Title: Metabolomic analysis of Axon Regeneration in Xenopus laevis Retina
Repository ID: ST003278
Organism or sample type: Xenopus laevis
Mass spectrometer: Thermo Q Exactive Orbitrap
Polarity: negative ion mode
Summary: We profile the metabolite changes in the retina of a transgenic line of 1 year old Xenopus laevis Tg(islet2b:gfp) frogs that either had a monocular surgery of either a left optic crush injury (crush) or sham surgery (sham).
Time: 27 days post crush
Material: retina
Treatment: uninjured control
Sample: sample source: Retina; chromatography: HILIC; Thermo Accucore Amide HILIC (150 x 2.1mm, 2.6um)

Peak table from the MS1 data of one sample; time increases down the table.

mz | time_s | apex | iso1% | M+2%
287.747 | 68 | 1.5e3 | - | -
789.450 | 69 | 2.4e3 | - | -
187.041 | 70 | 1.1e4 | - | -
316.948 | 70 | 1.1e4 | - | -
136.909 | 70 | 7.9e3 | - | -
160.838 | 70 | 7.2e3 | - | -
384.936 | 70 | 6.1e3 | - | -
256.050 | 70 | 5.6e3 | - | -
335.862 | 70 | 5.3e3 | - | -
789.431 | 70 | 2.4e3 | - | -
87.717 | 71 | 2.0e3 | - | -
241.899 | 72 | 6.5e3 | - | -
157.871 | 73 | 2.0e4 | - | -
183.848 | 73 | 8.3e3 | - | -
115.003 | 73 | 5.6e3 | - | -
188.933 | 73 | 5.4e3 | - | -
161.849 | 73 | 4.0e3 | - | -
179.841 | 73 | 3.4e3 | - | -
452.923 | 73 | 3.2e3 | - | -
257.919 | 73 | 3.2e3 | - | -
400.909 | 73 | 1.5e3 | - | -
82.953 | 75 | 1.2e4 | - | -
110.975 | 75 | 7.6e3 | - | -
141.867 | 75 | 5.5e3 | - | -
87.718 | 75 | 1.9e3 | - | -
87.717 | 75 | 1.5e3 | - | -
185.865 | 78 | 2.6e4 | - | -
180.972 | 78 | 2.5e4 | - | -
137.008 | 78 | 2.1e4 | - | -
157.871 | 78 | 1.9e4 | - | -
129.975 | 78 | 1.8e4 | - | -
259.816 | 78 | 6.9e3 | - | -
84.950 | 78 | 2.3e3 | - | -
238.932 | 78 | 2.0e3 | - | -
130.957 | 78 | 1.9e3 | - | -
236.005 | 78 | 1.6e3 | - | -
92.006 | 79 | 2.3e4 | - | -
144.991 | 79 | 9.2e3 | - | -
195.805 | 79 | 4.5e3 | - | -
197.801 | 79 | 4.1e3 | - | -
186.001 | 81 | 2.4e4 | - | -
197.889 | 81 | 1.1e4 | - | -
186.897 | 81 | 1.0e4 | - | -
177.844 | 81 | 4.0e3 | - | -
189.865 | 81 | 4.0e3 | - | -
185.865 | 82 | 3.3e4 | - | -
196.811 | 82 | 1.8e4 | - | -
215.880 | 82 | 9.5e3 | - | -
212.884 | 83 | 2.4e4 | - | -
157.871 | 83 | 2.1e4 | - | -
129.975 | 83 | 1.6e4 | - | -
186.897 | 83 | 1.1e4 | - | -
305.963 | 83 | 4.8e3 | - | -
255.770 | 83 | 2.8e3 | - | -
195.817 | 83 | 2.0e3 | - | -
170.883 | 83 | 2.0e3 | - | -
211.018 | 83 | 1.7e3 | - | -
171.831 | 83 | 1.5e3 | - | -
789.411 | 85 | 1.9e3 | - | -
179.841 | 85 | 1.9e3 | - | -
82.971 | 88 | 2.6e4 | - | -
128.932 | 88 | 1.5e3 | - | -
87.716 | 89 | 3.0e3 | - | -
186.001 | 90 | 4.0e4 | - | -
248.960 | 90 | 3.5e4 | - | -
114.016 | 90 | 3.5e4 | - | -
198.808 | 90 | 3.3e4 | - | -
180.899 | 90 | 2.8e4 | - | -
138.859 | 90 | 2.7e4 | - | -
196.811 | 90 | 2.7e4 | - | -
226.824 | 90 | 2.6e4 | - | -
170.870 | 90 | 2.4e4 | - | -
159.878 | 90 | 2.3e4 | - | -
197.889 | 90 | 2.2e4 | - | -
189.931 | 90 | 2.1e4 | - | -
316.948 | 90 | 2.0e4 | - | -
139.001 | 90 | 2.0e4 | - | -
207.918 | 90 | 2.0e4 | - | -
245.895 | 90 | 1.7e4 | - | -
224.908 | 90 | 1.6e4 | - | -
119.946 | 90 | 1.6e4 | - | -
146.938 | 90 | 1.5e4 | - | -
235.926 | 90 | 1.4e4 | - | -
213.883 | 90 | 1.4e4 | - | -
143.864 | 90 | 1.4e4 | - | -
161.875 | 90 | 1.4e4 | - | -
196.946 | 90 | 1.2e4 | - | -
102.956 | 90 | 1.2e4 | - | -
197.963 | 90 | 1.2e4 | - | -
240.902 | 90 | 1.1e4 | - | -
239.903 | 90 | 1.1e4 | - | -
384.936 | 90 | 1.1e4 | - | -
135.970 | 90 | 1.1e4 | - | -
249.849 | 90 | 1.1e4 | - | -
264.935 | 90 | 1.1e4 | - | -
178.815 | 90 | 1.1e4 | - | -
325.184 | 90 | 1.0e4 | - | -
230.766 | 90 | 9.9e3 | - | -
199.886 | 90 | 8.9e3 | - | -
168.886 | 90 | 8.7e3 | - | -
258.916 | 90 | 8.5e3 | - | -
114.989 | 90 | 8.4e3 | - | -
186.863 | 90 | 8.3e3 | - | -
188.894 | 90 | 7.3e3 | - | -
195.806 | 90 | 7.2e3 | - | -
234.761 | 90 | 6.9e3 | - | -
332.922 | 90 | 6.8e3 | - | -
186.103 | 90 | 6.7e3 | - | -
170.943 | 90 | 6.6e3 | - | -
206.921 | 90 | 6.4e3 | - | -
159.886 | 90 | 6.2e3 | - | -
126.880 | 90 | 6.0e3 | - | -
122.893 | 90 | 5.8e3 | - | -
251.846 | 90 | 5.8e3 | - | -
298.943 | 90 | 5.8e3 | - | -
121.943 | 90 | 5.7e3 | - | -
265.877 | 90 | 5.6e3 | - | -
238.932 | 90 | 5.2e3 | - | -
111.019 | 90 | 5.1e3 | - | -
220.834 | 90 | 5.1e3 | - | -
145.949 | 90 | 4.9e3 | - | -
104.953 | 90 | 4.8e3 | - | -
161.849 | 90 | 4.8e3 | - | -
311.169 | 90 | 4.7e3 | - | -
232.858 | 90 | 4.6e3 | - | -
175.980 | 90 | 4.6e3 | - | -
217.865 | 90 | 4.2e3 | - | -
234.856 | 90 | 4.1e3 | - | -
210.867 | 90 | 4.1e3 | - | -
213.916 | 90 | 3.8e3 | - | -
124.983 | 90 | 3.7e3 | - | -
226.909 | 90 | 3.7e3 | - | -
215.877 | 90 | 3.3e3 | - | -
275.906 | 90 | 3.1e3 | - | -
265.148 | 90 | 2.9e3 | - | -
176.836 | 90 | 2.6e3 | - | -
400.910 | 90 | 2.4e3 | - | -
231.810 | 90 | 2.3e3 | - | -
89.023 | 90 | 2.3e3 | - | -
100.903 | 90 | 2.1e3 | - | -
153.899 | 90 | 2.0e3 | - | -
247.890 | 90 | 1.7e3 | - | -
182.899 | 90 | 1.6e3 | - | -
250.112 | 90 | 1.5e3 | - | -
160.994 | 92 | 1.6e3 | - | -
191.855 | 93 | 3.8e4 | - | -
137.008 | 94 | 2.9e4 | - | -
135.004 | 94 | 6.1e3 | - | -
87.718 | 94 | 1.5e3 | - | -
224.803 | 95 | 7.0e3 | - | -
227.793 | 95 | 4.6e3 | - | -
87.716 | 95 | 2.0e3 | - | -
139.001 | 96 | 2.0e4 | - | -
105.959 | 97 | 5.3e3 | - | -
180.972 | 99 | 3.6e4 | - | -
82.971 | 99 | 3.1e4 | - | -
186.001 | 99 | 2.2e4 | - | -
128.959 | 99 | 2.1e4 | - | -
102.956 | 99 | 9.8e3 | - | -
197.802 | 99 | 7.4e3 | - | -
112.982 | 99 | 6.5e3 | - | -
180.899 | 102 | 2.2e4 | - | -
263.115 | 102 | 5.5e3 | - | -
145.941 | 102 | 4.3e3 | - | -
389.121 | 102 | 3.1e3 | - | -
228.821 | 102 | 2.2e3 | - | -
490.072 | 102 | 2.1e3 | - | -
87.716 | 102 | 2.0e3 | - | -
789.446 | 102 | 2.0e3 | - | -
267.953 | 102 | 1.8e3 | - | -
138.859 | 103 | 3.4e4 | - | -
114.016 | 103 | 3.1e4 | - | -
137.008 | 103 | 3.0e4 | - | -
129.975 | 103 | 2.8e4 | - | -
170.870 | 103 | 2.6e4 | - | -
248.960 | 103 | 2.6e4 | - | -
146.965 | 103 | 2.6e4 | - | -
157.870 | 103 | 2.4e4 | - | -
209.833 | 103 | 2.3e4 | - | -
159.878 | 103 | 2.2e4 | - | -
68.994 | 103 | 2.2e4 | - | -
212.884 | 103 | 2.1e4 | - | -
197.889 | 103 | 1.7e4 | - | -
172.867 | 103 | 1.7e4 | - | -
141.867 | 103 | 1.6e4 | - | -
207.918 | 103 | 1.6e4 | - | -
146.938 | 103 | 1.5e4 | - | -
119.946 | 103 | 1.3e4 | - | -
161.875 | 103 | 1.3e4 | - | -
316.948 | 103 | 1.2e4 | - | -
197.803 | 103 | 1.2e4 | - | -
259.816 | 103 | 1.2e4 | - | -
144.991 | 103 | 1.1e4 | - | -
135.970 | 103 | 1.1e4 | - | -
143.864 | 103 | 1.0e4 | - | -
305.963 | 103 | 1.0e4 | - | -
372.130 | 103 | 9.8e3 | - | -
186.103 | 103 | 9.7e3 | - | -
235.926 | 103 | 9.4e3 | - | -
258.916 | 103 | 9.3e3 | - | -
231.931 | 103 | 8.9e3 | - | -
182.896 | 103 | 8.8e3 | - | -
178.880 | 103 | 7.9e3 | - | -
179.902 | 103 | 7.9e3 | - | -
197.963 | 103 | 7.8e3 | - | -
196.946 | 103 | 7.6e3 | - | -
245.895 | 103 | 6.5e3 | - | -
224.909 | 103 | 6.4e3 | - | -
138.005 | 103 | 6.0e3 | - | -
384.936 | 103 | 5.9e3 | - | -
110.975 | 103 | 5.5e3 | - | -
249.099 | 103 | 5.5e3 | - | -
126.880 | 103 | 5.5e3 | - | -
216.884 | 103 | 5.4e3 | - | -
163.846 | 103 | 5.1e3 | - | -
210.867 | 103 | 4.9e3 | - | -
168.886 | 103 | 4.9e3 | - | -
202.802 | 103 | 4.9e3 | - | -
332.922 | 103 | 4.6e3 | - | -
161.849 | 103 | 4.5e3 | - | -
122.893 | 103 | 4.1e3 | - | -
159.844 | 103 | 3.6e3 | - | -
145.949 | 103 | 3.4e3 | - | -
188.857 | 103 | 3.2e3 | - | -
179.841 | 103 | 3.2e3 | - | -
133.991 | 103 | 3.0e3 | - | -
116.927 | 103 | 2.6e3 | - | -
245.947 | 103 | 2.6e3 | - | -
87.715 | 103 | 2.4e3 | - | -
197.780 | 103 | 2.2e3 | - | -
194.855 | 103 | 2.1e3 | - | -
211.830 | 103 | 2.1e3 | - | -
206.840 | 103 | 1.9e3 | - | -
145.861 | 103 | 1.6e3 | - | -
333.938 | 103 | 1.5e3 | - | -
112.982 | 106 | 5.3e3 | - | -
171.831 | 106 | 2.1e3 | - | -
82.971 | 107 | 2.0e4 | - | -
93.007 | 107 | 1.1e4 | - | -
212.884 | 107 | 9.0e3 | - | -
181.860 | 107 | 1.6e3 | - | -
100.903 | 107 | 1.4e3 | - | -
190.928 | 108 | 3.6e4 | - | -
137.008 | 108 | 1.0e4 | - | -
146.938 | 108 | 7.8e3 | - | -
112.982 | 108 | 5.3e3 | - | -
174.864 | 108 | 2.3e3 | - | -
789.470 | 110 | 2.0e3 | - | -
408.179 | 111 | 1.6e3 | - | -
68.994 | 113 | 1.9e4 | - | -
164.004 | 113 | 1.9e4 | - | -
128.959 | 113 | 1.4e4 | - | -
185.865 | 113 | 1.4e4 | - | -
138.005 | 113 | 9.5e3 | - | -
199.799 | 113 | 3.6e3 | - | -
180.878 | 113 | 3.1e3 | - | -
253.827 | 113 | 2.1e3 | - | -
172.083 | 113 | 1.9e3 | - | -
423.223 | 113 | 1.9e3 | - | -
91.876 | 113 | 1.6e3 | - | -
176.817 | 114 | 2.8e4 | - | -
144.991 | 114 | 1.0e4 | - | -
80.916 | 114 | 8.6e3 | - | -
331.655 | 115 | 5.6e3 | - | -
329.657 | 115 | 5.1e3 | - | -
333.653 | 115 | 3.9e3 | - | -
204.791 | 115 | 3.8e3 | - | -
87.719 | 116 | 1.8e3 | - | -
178.977 | 117 | 9.2e3 | - | -
195.806 | 117 | 7.1e3 | - | -
167.836 | 117 | 6.6e3 | - | -
177.865 | 117 | 6.3e3 | - | -
158.870 | 117 | 3.1e3 | - | -
310.733 | 117 | 2.3e3 | - | -
224.983 | 117 | 2.2e3 | - | -
992.285 | 117 | 1.5e3 | - | -
139.001 | 118 | 4.0e4 | - | -
227.793 | 118 | 1.7e4 | 10 | -
180.899 | 118 | 1.5e4 | - | -
194.988 | 118 | 1.2e4 | - | -
142.896 | 118 | 1.1e4 | - | -
82.953 | 118 | 9.4e3 | - | -
246.805 | 118 | 9.0e3 | - | -
244.807 | 118 | 8.1e3 | - | -
169.833 | 118 | 5.0e3 | - | -
179.862 | 118 | 4.3e3 | - | -
312.731 | 118 | 4.3e3 | - | -
314.729 | 118 | 2.4e3 | - | -
253.773 | 118 | 2.3e3 | - | -
315.734 | 118 | 1.6e3 | - | -
171.831 | 119 | 1.9e3 | - | -
130.992 | 119 | 1.6e3 | - | -
789.453 | 119 | 1.5e3 | - | -
595.326 | 120 | 1.6e3 | - | -
137.008 | 121 | 2.5e4 | - | -
159.869 | 121 | 2.3e4 | - | -
135.970 | 121 | 2.0e4 | - | -
142.896 | 121 | 1.8e4 | - | -
146.938 | 121 | 1.8e4 | - | -
189.931 | 121 | 1.8e4 | - | -
185.865 | 121 | 1.8e4 | - | -
203.799 | 121 | 1.8e4 | - | -
197.803 | 121 | 1.6e4 | - | -
141.867 | 121 | 1.3e4 | - | -
197.812 | 121 | 1.1e4 | - | -
159.878 | 121 | 1.1e4 | - | -
277.131 | 121 | 6.8e3 | - | -
372.130 | 121 | 5.4e3 | - | -
179.841 | 121 | 4.7e3 | - | -
203.819 | 121 | 3.7e3 | - | -
182.988 | 121 | 2.3e3 | - | -
306.967 | 121 | 1.8e3 | - | -
201.122 | 121 | 1.7e3 | - | -
110.999 | 121 | 1.6e3 | - | -
112.989 | 121 | 1.5e3 | - | -
160.868 | 121 | 1.5e3 | - | -
164.004 | 122 | 2.5e4 | - | -
105.959 | 122 | 1.0e4 | - | -
87.714 | 122 | 2.9e3 | - | -
789.410 | 122 | 2.7e3 | - | -
209.004 | 122 | 1.6e3 | - | -
112.972 | 122 | 1.5e3 | - | -
248.802 | 123 | 2.6e3 | - | -
92.927 | 124 | 2.8e3 | - | -
206.921 | 124 | 2.3e3 | - | -
789.398 | 124 | 2.0e3 | - | -
174.955 | 124 | 1.6e3 | - | -
186.001 | 125 | 3.7e4 | - | -
201.821 | 125 | 3.3e4 | - | -
128.959 | 125 | 3.1e4 | - | -
82.971 | 125 | 3.1e4 | - | -
157.870 | 125 | 3.0e4 | - | -
68.994 | 125 | 2.9e4 | - | -
209.833 | 125 | 1.9e4 | - | -
91.001 | 125 | 1.2e4 | - | -
203.819 | 125 | 1.0e4 | - | -
159.878 | 125 | 9.8e3 | - | -
247.749 | 125 | 9.0e3 | - | -
207.918 | 125 | 7.2e3 | - | -
311.169 | 125 | 6.8e3 | - | -
240.761 | 125 | 6.7e3 | - | -
249.099 | 125 | 6.5e3 | - | -
143.864 | 125 | 6.3e3 | - | -
169.873 | 125 | 6.3e3 | - | -
128.877 | 125 | 5.9e3 | - | -
222.811 | 125 | 5.8e3 | - | -
226.801 | 125 | 5.4e3 | - | -
265.851 | 125 | 4.5e3 | - | -
270.751 | 125 | 4.3e3 | - | -
204.793 | 125 | 4.2e3 | - | -
276.714 | 125 | 3.9e3 | - | -
212.884 | 125 | 3.5e3 | - | -
165.836 | 125 | 3.5e3 | - | -
288.088 | 125 | 3.2e3 | - | -
110.933 | 125 | 3.2e3 | - | -
146.891 | 125 | 3.0e3 | - | -
217.865 | 125 | 2.8e3 | - | -
335.862 | 125 | 2.7e3 | - | -
178.904 | 125 | 2.7e3 | - | -
408.179 | 125 | 2.7e3 | - | -
240.855 | 125 | 2.7e3 | - | -
362.102 | 125 | 2.6e3 | - | -
207.789 | 125 | 2.6e3 | - | -
197.923 | 125 | 2.5e3 | - | -
322.661 | 125 | 2.5e3 | - | -
197.816 | 125 | 2.4e3 | - | -
224.849 | 125 | 2.3e3 | - | -
231.829 | 125 | 2.2e3 | - | -
301.100 | 125 | 1.9e3 | - | -
189.865 | 125 | 1.9e3 | - | -
91.876 | 125 | 1.8e3 | - | -
144.923 | 125 | 1.8e3 | - | -
211.830 | 125 | 1.7e3 | - | -
170.872 | 125 | 1.6e3 | - | -
425.110 | 125 | 1.5e3 | - | -
146.965 | 126 | 1.1e4 | - | -
203.844 | 126 | 5.7e3 | - | -
452.923 | 126 | 5.0e3 | - | -
163.846 | 126 | 4.5e3 | - | -
161.849 | 126 | 3.7e3 | - | -
126.904 | 126 | 2.8e3 | - | -
191.929 | 126 | 2.8e3 | - | -
194.103 | 126 | 2.6e3 | - | -
231.813 | 126 | 2.3e3 | - | -
208.837 | 126 | 2.0e3 | - | -
288.757 | 126 | 1.6e3 | - | -
189.891 | 127 | 1.7e3 | - | -
159.844 | 128 | 5.2e3 | - | -
216.818 | 128 | 3.6e3 | - | -
789.425 | 128 | 3.3e3 | - | -
266.780 | 128 | 2.3e3 | - | -
382.164 | 128 | 2.1e3 | - | -
171.847 | 128 | 1.7e3 | - | -
229.815 | 128 | 1.5e3 | - | -
158.846 | 129 | 3.9e4 | - | -
126.921 | 129 | 3.9e4 | - | -
124.923 | 129 | 3.8e4 | - | -
198.808 | 129 | 3.8e4 | - | -
68.994 | 129 | 3.5e4 | - | -
226.761 | 129 | 3.3e4 | - | -
